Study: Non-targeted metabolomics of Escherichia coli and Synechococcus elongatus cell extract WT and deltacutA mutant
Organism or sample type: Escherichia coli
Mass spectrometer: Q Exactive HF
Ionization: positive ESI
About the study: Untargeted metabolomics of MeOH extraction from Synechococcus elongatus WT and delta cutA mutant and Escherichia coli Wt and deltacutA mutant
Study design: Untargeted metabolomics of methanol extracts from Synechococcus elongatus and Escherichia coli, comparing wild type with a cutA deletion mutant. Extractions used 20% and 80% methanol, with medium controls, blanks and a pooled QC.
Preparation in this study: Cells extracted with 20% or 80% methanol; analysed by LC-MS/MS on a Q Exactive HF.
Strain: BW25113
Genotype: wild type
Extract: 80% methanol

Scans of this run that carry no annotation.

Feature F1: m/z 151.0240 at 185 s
(54.085;29),
(95.085;34),
(98.985;46),
(103.024;32),
(103.855;34),
(121.034;31),
(122.984;31),
(129.984;27),
(133.035;92),
(142.835;28),
(151.024;100)

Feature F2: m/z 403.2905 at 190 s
(56.976;4),
(74.097;100),
(98.968;4),
(192.207;6),
(216.875;29),
(216.901;10),
(303.324;10),
(375.157;6),
(375.213;5),
(380.079;5)

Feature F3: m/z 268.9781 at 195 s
(63.960;3),
(149.012;6),
(171.191;3),
(177.006;4),
(268.977;100)

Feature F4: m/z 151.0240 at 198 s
(69.925;30),
(98.984;44),
(105.970;24),
(121.035;28),
(133.035;99),
(151.024;100)

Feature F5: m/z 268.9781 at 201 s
(55.973;3),
(60.973;3),
(73.047;4),
(75.995;3),
(149.012;4),
(177.008;3),
(268.977;100)

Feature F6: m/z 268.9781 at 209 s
(73.047;3),
(151.159;3),
(268.977;100)

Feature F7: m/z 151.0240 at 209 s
(95.086;43),
(133.035;100),
(151.024;86)

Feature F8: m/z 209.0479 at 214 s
(123.023;43),
(135.023;100),
(153.034;24),
(161.039;12),
(173.039;20),
(185.929;17),
(203.939;51),
(207.031;12)

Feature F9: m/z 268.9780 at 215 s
(128.983;3),
(149.011;4),
(177.008;3),
(210.219;3),
(268.977;100)

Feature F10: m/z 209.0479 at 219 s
(123.023;55),
(135.023;100),
(153.034;34),
(161.038;14),
(173.038;28),
(185.927;20),
(203.939;51)

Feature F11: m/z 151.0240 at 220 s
(121.035;36),
(133.035;100),
(151.024;94)

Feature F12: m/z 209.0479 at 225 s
(50.081;15),
(54.969;11),
(123.023;50),
(133.008;14),
(135.023;100),
(153.033;41),
(173.039;30),
(185.928;22),
(203.938;49)

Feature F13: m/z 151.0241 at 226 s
(61.006;19),
(97.022;22),
(98.984;29),
(133.034;100),
(151.024;100)

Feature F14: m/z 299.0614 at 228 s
(149.991;5),
(161.798;4),
(267.000;7),
(283.029;19),
(285.029;9),
(299.061;100)

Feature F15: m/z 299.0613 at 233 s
(91.058;8),
(182.119;5),
(190.229;6),
(226.220;6),
(283.029;25),
(285.030;9),
(299.062;100)

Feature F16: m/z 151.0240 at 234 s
(82.948;23),
(93.055;26),
(98.985;32),
(103.024;44),
(109.904;28),
(123.081;25),
(133.034;84),
(151.024;100)

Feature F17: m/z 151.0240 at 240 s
(67.942;22),
(95.086;25),
(133.034;93),
(151.024;100)

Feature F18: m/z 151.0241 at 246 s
(81.070;26),
(95.086;39),
(100.025;31),
(103.024;40),
(133.035;93),
(151.024;100)

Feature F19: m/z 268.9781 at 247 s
(142.983;5),
(154.982;9),
(172.992;7),
(241.054;9),
(253.957;4),
(268.977;100)

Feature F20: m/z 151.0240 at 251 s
(60.012;26),
(105.070;25),
(120.944;27),
(133.034;100),
(151.024;100)

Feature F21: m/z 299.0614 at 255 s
(117.988;5),
(224.237;6),
(224.258;6),
(266.998;7),
(283.031;16),
(285.028;7),
(299.061;100)

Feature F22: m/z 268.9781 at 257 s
(100.975;4),
(110.110;3),
(149.012;4),
(163.210;3),
(233.184;3),
(268.977;100)

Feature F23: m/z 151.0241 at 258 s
(66.938;21),
(109.065;23),
(124.975;21),
(133.035;100),
(151.024;64)

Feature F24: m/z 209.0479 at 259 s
(72.915;11),
(123.023;52),
(135.023;100),
(153.033;20),
(173.039;42),
(185.927;23),
(203.939;81)

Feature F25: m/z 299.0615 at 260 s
(55.901;4),
(73.047;6),
(216.898;26),
(283.030;21),
(285.027;5),
(299.061;100)

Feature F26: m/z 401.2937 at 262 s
(60.012;3),
(73.954;4),
(74.097;100),
(141.896;3),
(158.957;3),
(183.162;14),
(218.206;14),
(303.324;5),
(316.337;3)

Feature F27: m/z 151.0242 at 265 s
(61.005;26),
(81.070;26),
(133.034;98),
(151.024;100)

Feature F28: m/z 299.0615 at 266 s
(51.990;6),
(110.006;6),
(172.826;8),
(230.099;7),
(266.999;9),
(281.051;8),
(283.031;20),
(285.028;9),
(299.061;100)

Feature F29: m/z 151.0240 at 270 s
(67.055;24),
(90.970;22),
(105.070;26),
(133.034;100),
(151.024;98)

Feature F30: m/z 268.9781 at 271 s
(59.387;4),
(149.012;5),
(161.752;5),
(195.018;4),
(224.303;5),
(268.977;100)
